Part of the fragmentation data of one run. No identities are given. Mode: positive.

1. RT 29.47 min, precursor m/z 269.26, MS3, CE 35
212.2065:56.5
213.1676:100.0
240.4012:3.7
253.0025:7.3

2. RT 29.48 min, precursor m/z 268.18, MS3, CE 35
183.1251:8.9
183.9850:5.3
212.0514:100.0
213.1320:16.1
252.5442:5.1

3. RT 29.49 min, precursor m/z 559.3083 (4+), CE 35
431.9678:7.1
489.3885:3.5
526.2785:3.6
526.9144:10.3
549.9766:9.9
551.0268:4.9
583.0275:29.2
620.8433:28.4
658.6791:24.5
701.8417:100.0
1871.6096:7.0
1930.8348:11.2
1953.4309:40.0
1956.4757:8.1
1960.9493:3.3
1964.1951:12.7
1965.4403:15.1
1966.3734:4.7
1967.3480:5.1
1970.8260:6.1
1981.2560:3.5
1994.3937:5.9

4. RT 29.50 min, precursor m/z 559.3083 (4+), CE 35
432.1295:8.1
526.5305:13.0
551.2071:8.2
583.0999:23.2
620.6110:49.8
658.6669:30.3
701.8114:100.0
1928.0403:10.3
1934.5455:11.1
1956.1394:50.8
1962.9701:18.1
1971.1190:7.6
1972.1472:17.0
1973.0245:8.1
1974.6730:11.0
1977.4890:47.3
1978.4381:31.1
1990.6986:8.0
1991.7078:8.9
1995.8220:17.4
1997.1819:13.6
1999.0925:13.7

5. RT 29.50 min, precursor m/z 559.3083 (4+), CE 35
432.0096:6.0
507.0874:6.5
526.7574:21.3
549.8469:7.9
551.0632:17.8
583.1008:56.8
620.7200:30.7
621.4609:8.8
647.1656:4.6
658.4420:10.5
659.1274:25.3
701.3504:12.0
701.9653:100.0
1881.5211:5.0
1940.7882:5.2
1944.1907:4.7
1951.6678:6.2
1958.2623:8.2
1978.6957:23.4
1983.6935:6.6
1988.5621:16.6
1996.1854:8.1

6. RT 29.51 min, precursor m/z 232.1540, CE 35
84.9098:32.4
85.9466:17.2
144.0972:2.0
144.9885:3.1
172.9778:31.5
174.0451:100.0
191.8966:24.8
209.8346:1.9
214.9999:3.6
217.8645:2.1

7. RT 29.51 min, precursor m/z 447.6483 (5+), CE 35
380.4142:9.8
412.8845:18.4
437.4945:41.6
526.6232:19.2
549.9805:27.3
1868.6365:25.9
1878.5891:14.8
1915.3214:11.3
1917.4391:31.4
1923.8263:18.4
1941.9554:76.6
1961.3684:9.6
1963.5540:46.6
1967.5436:8.6
1969.9144:59.9
1974.1600:32.1
1975.8741:100.0
1977.1144:12.6
1977.9611:11.9
1979.2977:12.0
1988.9255:13.4
1992.4163:15.4

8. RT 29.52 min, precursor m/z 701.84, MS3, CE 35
489.3896:5.0
545.4853:8.7
626.2068:16.6
630.4061:8.7
631.5822:15.6
645.1948:40.2
645.8597:8.0
647.0539:11.7
649.5857:12.4
656.4522:13.0
663.9141:43.9
665.4907:9.2
667.4343:6.6
669.2562:23.2
678.1451:6.1
683.7949:9.9
684.4968:27.3
686.2847:13.0
690.0751:100.0
690.8240:5.1
691.9487:7.8
693.1272:40.7

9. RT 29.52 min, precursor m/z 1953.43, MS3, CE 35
1824.9561:15.2
1827.6946:83.1
1851.1174:23.2
1880.2944:15.8
1886.5342:16.2
1894.3875:56.6
1900.7834:52.2
1902.7922:14.5
1913.7908:48.4
1917.5798:30.3
1921.2727:16.5
1931.2007:100.0
1932.4172:20.4
1936.5535:27.2
1937.6094:42.9
1943.1130:59.3
1943.9424:68.6
1944.7317:16.7
1945.6331:17.9
1947.2996:20.8
1948.6199:35.5
1951.1951:37.1

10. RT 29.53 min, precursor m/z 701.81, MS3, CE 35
454.3848:25.9
562.4849:22.9
596.6127:45.2
607.5427:59.1
620.1960:61.7
638.5615:43.9
644.8456:49.5
645.6846:23.3
647.1475:36.1
648.9989:28.8
654.9175:22.2
658.1771:20.7
659.1978:31.2
663.7342:100.0
668.8210:48.1
679.7194:22.8
681.1756:55.5
687.0374:29.5
687.6777:15.5
689.7927:60.3
690.5121:22.7
692.4957:84.0

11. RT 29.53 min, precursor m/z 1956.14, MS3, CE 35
1820.6826:7.1
1832.7017:5.7
1837.7031:14.6
1846.8389:6.0
1856.8445:11.4
1864.2180:14.3
1901.2073:56.7
1902.4827:5.5
1903.2317:10.0
1906.0205:68.0
1910.0007:8.1
1915.9631:4.2
1917.8845:100.0
1922.8782:21.1
1925.2188:13.7
1929.6174:43.7
1935.2996:7.8
1940.0532:29.5
1941.7568:3.7
1945.8269:65.9
1949.4639:13.2
1950.7732:8.2

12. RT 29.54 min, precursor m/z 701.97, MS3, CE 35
311.3575:13.8
567.0132:10.2
598.9523:16.3
619.8138:16.1
620.9796:26.7
623.7399:14.5
626.0059:27.2
631.4254:16.3
634.0091:28.6
644.9935:15.4
650.4334:10.4
658.4565:60.9
663.1635:32.4
664.4141:24.3
665.2766:46.2
668.6224:100.0
669.3924:24.5
685.1833:21.7
686.3970:30.8
689.9844:37.2
690.6476:27.8
693.2567:11.9

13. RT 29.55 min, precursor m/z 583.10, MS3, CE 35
226.2081:9.4
253.9968:18.3
378.9377:5.8
421.1443:6.7
426.1505:18.2
469.9657:7.2
488.1997:16.2
489.0702:8.2
507.1807:26.0
519.4567:22.9
520.4401:5.7
539.8547:27.0
544.2386:12.0
544.9324:19.6
550.0438:41.8
550.9100:9.4
562.0498:7.7
565.4133:43.9
571.1754:100.0
571.8891:75.3
573.6277:27.5
574.3068:38.8

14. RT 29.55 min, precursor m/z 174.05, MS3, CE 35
71.9462:2.3
84.8685:100.0
85.9313:98.9
155.6322:5.2

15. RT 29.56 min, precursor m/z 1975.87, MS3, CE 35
1807.2361:7.0
1809.6777:27.8
1829.6802:11.7
1859.8557:12.5
1874.8481:10.4
1883.6362:11.2
1894.4561:10.8
1903.9639:6.8
1913.4719:100.0
1917.5720:29.9
1922.8462:19.5
1925.2773:11.2
1933.7527:63.1
1936.2390:62.6
1937.8386:12.9
1939.0720:24.4
1947.1560:9.0
1952.0256:7.7
1955.5034:8.4
1960.3201:56.4
1965.0349:12.5
1973.6399:14.3

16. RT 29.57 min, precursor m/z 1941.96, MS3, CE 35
1788.8569:11.6
1799.0767:21.1
1810.7783:6.9
1815.5457:7.2
1828.6931:8.6
1866.3928:8.8
1873.0649:7.6
1877.4673:21.1
1894.5168:9.9
1900.6877:100.0
1904.2915:11.5
1906.6257:34.4
1909.4250:23.2
1911.5300:10.7
1915.7820:8.8
1923.1814:12.8
1926.1821:42.1
1929.0315:28.7
1930.4536:9.3
1932.3259:8.1
1935.4263:35.6
1940.0032:10.3

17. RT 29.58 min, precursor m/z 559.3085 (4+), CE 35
431.8250:4.7
472.3386:3.5
526.6398:19.1
546.4810:2.7
549.7679:5.1
550.6807:13.9
583.0279:36.2
620.8198:51.0
658.7723:36.0
696.0755:4.3
701.2164:3.3
701.8428:100.0
702.7105:3.0
1941.4332:2.7
1972.4025:3.3
1983.6793:2.7
1987.0642:6.8
1992.9202:2.6
1995.0677:8.0
1995.8118:31.2
1998.4387:4.3
1999.8103:2.6

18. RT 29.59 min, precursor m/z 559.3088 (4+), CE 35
431.9520:8.0
507.1320:6.1
526.6111:9.5
546.4040:6.1
583.0696:34.6
620.7954:33.5
647.1334:7.1
658.7160:18.4
701.7242:56.4
1906.8289:7.3
1913.1385:100.0
1915.7449:39.7
1928.0310:9.2
1937.7711:5.5
1944.2367:15.0
1945.2654:45.9
1951.9250:8.3
1956.6583:5.6
1962.1910:6.6
1971.5266:16.5
1987.0555:22.8
1997.3846:7.8

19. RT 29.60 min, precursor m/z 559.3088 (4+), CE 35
359.1984:4.6
431.7678:6.1
526.6265:17.5
546.7552:4.1
550.8660:18.9
583.0345:48.9
620.8660:55.3
658.7060:23.2
659.3453:8.7
695.8399:5.2
701.7852:100.0
702.6288:16.2
1773.1399:4.6
1902.3754:5.6
1915.6614:5.0
1935.6515:5.0
1947.0872:4.3
1957.1913:8.8
1963.2125:4.8
1970.6423:5.8
1972.2048:14.2
1987.1506:14.4

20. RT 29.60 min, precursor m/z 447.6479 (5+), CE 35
380.3897:20.4
412.5907:38.9
430.5317:23.7
437.3672:100.0
489.3912:30.9
506.9160:19.9
522.0197:30.2
526.5947:91.7
549.9244:84.0
555.2734:24.8
582.9265:27.3
620.6679:20.3
658.7430:16.2
1848.1761:34.7
1943.7557:24.6
1950.2565:34.1
1969.1156:64.7
1981.6422:55.9
1985.2975:26.0
1988.4763:23.5
1990.2639:12.4
1995.4198:13.5

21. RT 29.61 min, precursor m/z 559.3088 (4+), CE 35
431.8169:7.2
506.9858:8.0
526.7687:25.0
551.0759:21.5
573.9366:5.6
583.0302:47.2
583.7272:14.8
620.7413:61.1
658.5883:19.9
659.3911:17.9
696.1904:7.8
701.7004:100.0
702.4255:54.7
1880.0201:9.1
1887.5803:12.9
1945.2533:18.3
1980.1090:22.0
1981.2455:7.2
1986.8864:82.7
1993.7395:24.4
1997.2727:21.0
1997.9686:13.5

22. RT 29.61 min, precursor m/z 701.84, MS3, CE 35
583.8309:15.8
587.0842:9.1
592.7628:11.1
625.4465:11.6
630.8129:25.0
634.0551:27.3
643.2618:12.6
645.5698:60.3
647.5029:42.2
652.3513:21.9
658.3174:66.7
658.9546:13.5
663.6527:46.2
664.8677:17.3
668.9960:16.3
678.8763:11.6
681.7401:13.3
684.4914:15.2
686.7150:35.1
689.9705:100.0
690.7679:9.4
692.4908:31.8

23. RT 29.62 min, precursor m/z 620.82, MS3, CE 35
355.5124:5.7
365.2150:35.5
454.3293:8.9
455.2589:10.5
498.1064:61.7
519.8299:15.6
546.6032:68.0
550.2282:25.3
567.4770:61.1
583.4073:31.9
587.6998:77.5
609.4273:85.3
610.5446:31.8
611.2404:100.0

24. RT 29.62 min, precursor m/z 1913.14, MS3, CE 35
1698.9919:20.9
1755.1392:7.7
1790.6892:62.9
1799.1614:10.4
1808.7856:16.0
1826.8271:21.6
1843.7942:7.2
1847.0266:15.3
1854.3342:10.5
1859.2488:15.1
1864.1841:28.8
1870.4900:9.6
1871.4031:17.1
1878.7725:52.1
1886.2478:8.7
1891.3870:100.0
1892.6641:9.7
1893.7083:11.0
1900.0417:97.7
1902.0798:26.5
1904.4077:18.3
1911.0632:24.5

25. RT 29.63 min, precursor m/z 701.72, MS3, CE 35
365.1997:24.0
540.1068:23.5
558.3038:25.1
606.6012:23.5
625.9216:34.2
635.0329:29.0
647.5131:45.2
649.9504:30.7
652.7653:28.1
654.3031:24.6
657.7565:44.8
658.7066:24.3
660.0403:30.7
662.9477:19.7
663.8381:94.0
668.9018:90.7
670.9923:33.8
684.2279:41.9
686.9997:54.8
688.1280:32.1
690.5270:40.0
692.7659:100.0

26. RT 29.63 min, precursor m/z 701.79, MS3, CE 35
522.0423:21.0
615.0737:20.9
620.0703:22.1
620.8863:22.9
631.0786:49.6
631.6801:25.1
638.2191:30.5
639.4741:19.3
649.5239:20.7
656.9219:23.5
658.6175:72.5
659.2500:20.4
663.9625:90.4
668.7705:28.9
675.1315:22.1
678.4387:26.2
684.4551:38.3
686.5320:86.8
687.3597:21.6
690.0163:100.0
690.7994:58.0
692.5159:47.4

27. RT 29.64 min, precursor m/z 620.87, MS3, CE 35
190.2125:4.3
227.0049:6.5
355.3485:10.9
515.4919:12.2
519.2474:27.4
520.5406:7.4
540.0458:34.4
549.8676:11.4
554.9691:11.0
564.2711:23.2
565.0335:4.9
567.2620:16.9
576.5080:30.9
582.4210:39.1
583.1868:81.8
587.7899:100.0
588.7293:33.1
605.9787:15.5
606.8659:9.5
608.5560:39.0
609.3702:79.8
611.4642:83.0

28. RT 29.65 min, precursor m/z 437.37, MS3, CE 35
125.5647:22.9
145.5068:9.1
211.0995:10.6
323.3001:4.0
380.9439:14.4
383.2526:9.8
412.6732:60.1
421.3260:29.5
422.0750:13.0
426.1579:100.0
428.9393:20.4
430.7420:99.9

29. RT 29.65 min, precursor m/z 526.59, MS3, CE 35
387.8543:16.6
405.9066:22.5
426.1442:15.9
432.0471:100.0
465.7911:54.1
488.9786:30.2
502.5119:12.4
517.9213:99.2

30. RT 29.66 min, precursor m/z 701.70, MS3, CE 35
472.5106:11.8
476.0929:8.5
567.3777:10.5
577.4893:18.0
606.2037:10.1
620.2236:11.0
621.5075:12.5
625.9791:12.9
633.6250:11.3
647.4512:32.8
653.0682:20.5
655.2802:20.2
658.4315:88.1
659.2558:12.4
663.5845:53.6
664.3509:13.5
669.1232:10.4
675.0068:9.1
681.8585:16.9
686.6446:17.7
689.9738:100.0
690.6011:17.8

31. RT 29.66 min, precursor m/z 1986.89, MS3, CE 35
1806.3845:7.3
1830.5928:6.9
1879.7861:7.0
1886.9631:16.4
1911.8132:8.2
1920.4392:100.0
1924.2222:9.2
1927.5945:7.5
1929.2002:9.7
1933.3547:16.9
1936.2122:15.6
1939.1245:35.5
1945.3772:27.4
1948.8691:7.4
1952.4138:71.4
1955.9856:8.4
1963.9902:9.1
1965.3530:7.8
1972.2244:11.6
1974.5264:23.0
1979.7729:85.5
1985.0315:76.3

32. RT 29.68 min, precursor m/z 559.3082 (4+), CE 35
465.7543:5.0
522.7000:3.7
526.5480:18.5
550.1172:4.1
583.0399:30.3
620.6990:32.3
658.6932:24.3
701.7674:100.0
1899.6687:4.7
1900.8317:14.5
1921.1044:16.1
1946.8473:12.8
1953.5817:6.2
1957.5789:9.9
1961.5531:4.6
1962.8151:14.6
1969.5765:6.5
1981.7347:5.5
1987.9705:10.8
1995.8055:3.6
1996.9410:43.9
1997.6844:11.8

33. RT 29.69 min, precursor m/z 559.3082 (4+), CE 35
432.1429:7.2
489.2719:6.2
507.0470:8.0
526.6443:23.2
550.5329:10.3
582.9461:62.0
620.7813:60.1
658.7750:34.2
701.4503:30.4
702.0908:100.0
1896.5922:27.1
1940.5872:7.9
1955.7532:7.1
1963.4623:14.6
1968.9977:24.5
1971.7039:6.4
1977.9856:7.7
1979.3933:19.3
1981.4713:12.9
1991.2538:6.6
1992.9054:8.3
1996.1932:10.5

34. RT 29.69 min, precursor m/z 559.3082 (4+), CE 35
431.8278:5.3
526.5590:15.9
549.7123:6.5
550.7386:9.3
582.9639:38.4
583.6050:10.8
620.7474:33.6
658.8577:34.7
701.8663:100.0
1830.5266:8.9
1911.2367:11.7
1935.9569:7.9
1938.7748:7.1
1956.3518:9.9
1959.4250:5.1
1963.1964:9.6
1965.8268:5.4
1977.0487:7.0
1980.1798:9.1
1982.8339:10.4
1986.9562:7.8
1988.4340:6.7

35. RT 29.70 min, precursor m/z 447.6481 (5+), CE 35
380.5143:28.2
412.6024:28.6
437.3776:95.4
489.3753:16.9
526.5974:55.9
549.9446:100.0
551.1038:15.0
583.0881:13.5
620.5678:14.0
1893.4255:40.1
1916.5873:35.0
1918.3513:16.1
1939.2102:13.8
1954.2249:19.1
1962.6243:14.9
1972.2167:15.6
1972.8663:13.3
1979.0140:30.6
1983.3685:74.5
1986.5956:26.5
1990.1633:17.3
1992.7672:30.0

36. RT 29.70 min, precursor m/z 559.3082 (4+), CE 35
431.8884:8.4
489.4764:4.3
522.5704:4.6
526.6814:27.0
550.2194:11.4
550.9218:14.3
551.5473:4.9
582.9001:34.9
583.8326:12.9
620.8030:43.6
647.1540:5.1
658.7236:24.7
701.9249:100.0
1888.7406:5.3
1905.3717:5.2
1962.3378:8.8
1970.1741:18.1
1975.7648:13.3
1977.1853:6.0
1989.7963:6.2
1993.1448:4.4
1999.3771:26.5

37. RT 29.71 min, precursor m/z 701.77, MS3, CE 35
355.2045:6.4
609.4122:9.5
631.3506:10.4
639.0731:26.9
644.8866:36.5
647.1496:7.0
649.4968:19.7
652.8808:10.3
653.6158:32.7
658.3972:35.0
664.0879:82.0
664.9664:22.0
667.8524:4.9
669.9009:19.4
670.6423:6.1
680.5153:8.3
681.8505:49.6
686.4107:100.0
687.0556:22.9
689.8089:55.3
690.6409:11.4
692.2116:42.2

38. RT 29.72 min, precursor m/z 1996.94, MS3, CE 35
1879.3992:3.6
1887.4136:6.0
1888.4448:3.3
1898.7656:8.7
1914.5356:9.2
1937.1040:5.4
1941.9705:10.7
1943.6084:2.8
1944.9863:4.5
1950.2512:8.0
1954.7122:7.7
1958.1355:5.5
1961.0190:5.0
1965.4534:5.3
1969.0725:21.9
1971.1477:2.8
1973.9255:35.4
1975.6926:5.3
1980.2795:100.0
1991.6902:3.5
1992.6736:9.5
1994.8718:7.1

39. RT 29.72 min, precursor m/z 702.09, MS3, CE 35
226.1177:7.2
494.2012:11.0
587.4318:7.5
593.2139:6.9
596.5325:6.4
599.6614:6.5
631.0451:12.7
647.0136:21.6
649.6464:11.9
653.0560:10.5
658.1985:18.6
663.4327:18.7
664.0381:12.9
668.6317:24.9
669.5156:6.7
683.9725:13.7
684.5920:6.8
686.8073:7.8
687.7104:23.9
689.9261:100.0
690.8958:42.3
692.2573:15.1

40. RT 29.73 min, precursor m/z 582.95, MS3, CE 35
211.3150:21.9
274.4281:92.0
355.4211:27.3
538.2825:100.0
572.0032:97.9
574.1848:68.1

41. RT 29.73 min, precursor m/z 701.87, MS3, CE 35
209.4523:5.2
228.1683:5.5
474.6359:7.6
520.4082:6.4
548.3099:9.1
565.5101:20.5
604.8956:7.7
607.4230:6.1
638.7103:44.8
645.0707:9.2
647.2427:25.0
652.7863:19.8
657.0333:15.1
659.2328:9.0
665.5126:23.4
668.8432:44.9
672.5179:8.7
682.5805:4.5
684.5917:100.0
686.6606:7.9
689.6776:43.0
690.6110:32.6

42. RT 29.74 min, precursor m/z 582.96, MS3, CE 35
338.1495:22.6
364.7125:8.7
365.4677:19.6
399.0527:38.5
520.4825:25.8
540.7639:20.4
562.1415:93.8
567.4974:72.3
568.1782:100.0
571.2811:39.8

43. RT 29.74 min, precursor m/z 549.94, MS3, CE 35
210.8575:5.2
282.3099:14.5
324.5861:8.2
412.3823:33.7
438.7704:6.7
444.3116:41.0
450.0206:7.1
493.2117:39.2
497.8267:11.7
499.8564:29.0
513.0019:70.9
534.6821:38.1
538.3367:100.0
539.2953:15.4
540.6212:50.8
542.5941:36.3
547.5204:12.5

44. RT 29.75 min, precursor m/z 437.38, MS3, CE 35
254.4391:9.6
324.3838:7.4
401.3380:19.6
412.7342:29.1
421.6828:100.0
424.7480:34.0
426.5277:7.0
428.2808:9.2

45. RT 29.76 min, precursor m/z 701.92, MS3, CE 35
225.9167:14.0
254.5268:11.1
259.4160:3.5
438.3290:6.1
455.4369:22.6
592.0674:49.7
593.3104:8.5
631.0671:43.7
647.3965:26.2
650.4966:33.7
658.7760:42.8
662.8709:38.7
663.5776:47.7
682.8870:42.4
684.2495:18.2
690.4486:100.0

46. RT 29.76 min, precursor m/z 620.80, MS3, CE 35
355.4454:21.5
384.1185:26.3
454.3869:47.6
486.4312:86.8
555.6385:62.8
563.9225:80.6
576.9261:97.9
582.9997:100.0
606.3794:36.2

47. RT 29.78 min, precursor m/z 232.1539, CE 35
84.8780:36.5
144.0156:1.1
154.5768:1.7
172.9772:100.0

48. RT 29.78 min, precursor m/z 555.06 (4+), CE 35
432.0078:6.9
471.3837:7.0
506.7315:8.3
526.7165:38.9
583.0712:90.9
620.7986:78.5
658.8004:65.5
1869.0031:6.7
1938.9813:32.1
1943.5397:12.4
1950.6735:13.4
1955.4280:10.8
1959.3143:6.9
1976.0248:17.6
1978.2174:9.8
1981.5404:9.2
1985.6942:8.0
1986.7701:7.1
1990.6360:10.8
1995.3339:100.0
1996.4836:16.3
1999.6190:11.4

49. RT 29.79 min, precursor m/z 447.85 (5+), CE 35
412.8605:11.3
437.4841:35.2
489.2536:12.5
526.6148:35.1
549.9468:62.3
550.5838:14.6
1878.0153:20.5
1883.6381:18.4
1901.4537:29.2
1908.6669:100.0
1931.6842:16.9
1944.4348:12.4
1954.0370:14.9
1957.2133:17.0
1963.8116:25.1
1974.2214:18.3
1981.4630:32.1
1982.2489:41.9
1985.1619:18.4
1991.2854:35.6
1995.3929:18.6
1996.6398:31.6

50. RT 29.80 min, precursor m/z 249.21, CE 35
109.0540:1.1
114.9587:25.7
116.9768:6.0
127.1162:1.6
137.1352:2.3
149.0539:1.3
154.8023:1.5
159.0632:1.6
161.0177:2.1
172.9978:100.0
174.9594:14.0
203.1210:2.7
218.2321:1.6
230.9513:20.1
232.0768:3.7

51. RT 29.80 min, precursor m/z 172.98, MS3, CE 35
70.7729:3.8
84.8599:100.0
117.7738:1.6
154.6398:7.2

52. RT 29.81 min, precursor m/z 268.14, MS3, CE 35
183.9181:1.6
212.0534:100.0
252.1996:5.5

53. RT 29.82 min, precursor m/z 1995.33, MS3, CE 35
1797.1399:5.1
1875.1782:15.8
1890.0569:3.9
1910.0576:5.7
1914.7615:4.0
1922.6802:10.9
1939.5583:6.5
1945.0852:24.0
1951.3984:9.6
1953.6365:5.1
1961.9370:10.3
1964.9395:4.6
1966.0090:11.0
1967.9993:7.3
1969.2712:3.9
1970.6482:7.2
1975.7231:3.4
1977.7400:14.8
1981.6538:6.5
1987.4080:25.9
1989.7610:100.0
1991.9211:3.9

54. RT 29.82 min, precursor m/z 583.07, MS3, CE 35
192.1628:11.8
299.2944:22.3
465.4216:54.1
519.5233:38.2
548.4855:28.2
556.3900:100.0
564.4368:23.4

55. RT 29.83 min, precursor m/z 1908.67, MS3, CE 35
1735.9797:11.9
1761.1440:14.5
1768.7498:34.7
1793.6665:18.6
1816.4861:57.3
1834.8074:13.0
1835.8940:21.0
1844.4258:18.8
1852.4680:33.0
1860.2146:15.6
1861.0098:12.3
1863.8125:49.4
1865.7971:51.8
1867.0627:73.0
1869.8909:42.2
1873.3098:78.4
1882.7268:98.5
1886.9021:100.0
1890.3479:27.1
1896.1997:15.6
1905.3057:11.8
1905.9988:50.3

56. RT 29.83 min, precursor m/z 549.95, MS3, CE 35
237.8640:2.7
351.2471:4.1
440.5026:14.7
481.4950:11.0
498.5842:14.7
519.3212:2.9
531.0332:14.7
538.4359:100.0

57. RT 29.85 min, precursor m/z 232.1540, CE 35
84.8896:37.3
144.0702:3.5
172.9612:100.0

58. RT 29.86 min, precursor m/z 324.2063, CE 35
212.1430:4.2
268.2103:100.0

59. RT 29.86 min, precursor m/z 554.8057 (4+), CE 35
526.6989:23.6
544.3521:11.4
583.0425:46.5
583.8658:9.7
620.6611:43.2
658.3846:11.9
658.9999:41.3
1902.7069:12.7
1918.6593:11.2
1921.4296:23.4
1940.4910:9.4
1942.0287:26.7
1946.1218:16.6
1960.9105:14.4
1965.7164:24.1
1968.3992:23.8
1975.4935:27.0
1978.4110:39.7
1986.6766:29.5
1989.8792:18.3
1994.8254:100.0
1996.8026:20.6

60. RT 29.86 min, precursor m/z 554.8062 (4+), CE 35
431.8328:11.6
494.3592:11.4
506.8466:13.7
526.5352:54.1
583.1451:100.0
620.7262:82.9
658.6555:94.2
1877.2083:22.0
1922.0378:21.2
1933.4919:26.3
1936.6383:25.6
1957.5499:23.7
1964.4813:14.3
1974.8831:13.7
1976.7448:12.3
1977.6940:53.2
1979.2655:47.3
1988.6677:14.8
1990.6233:19.4
1995.8347:12.9
1997.6287:20.0
1999.8474:16.0

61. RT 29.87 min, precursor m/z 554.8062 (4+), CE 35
494.2701:31.1
583.1785:39.9
620.4755:54.8
621.2095:51.0
658.6319:44.9
659.3107:28.7
1862.0334:37.2
1876.6122:28.8
1877.3347:47.5
1896.8541:31.1
1910.7527:61.6
1941.4784:100.0
1943.4519:37.0
1948.0956:27.8
1954.9318:64.4
1956.2543:25.1
1957.4753:25.4
1967.9718:31.6
1968.8723:24.8
1980.4305:28.0
1989.3461:79.6
1997.6472:45.1

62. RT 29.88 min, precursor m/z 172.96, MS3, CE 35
70.9239:2.6
84.8929:100.0
154.6063:9.6

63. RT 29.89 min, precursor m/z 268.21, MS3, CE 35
120.8961:1.1
129.0600:1.1
148.8490:1.2
184.0297:3.8
212.1489:100.0
252.1210:5.5

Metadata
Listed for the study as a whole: food metagenome, blank sample
MS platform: LTQ-FT (Thermo Fisher Scientific)
Run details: food: Liquid milk; organism: food metagenome
Study: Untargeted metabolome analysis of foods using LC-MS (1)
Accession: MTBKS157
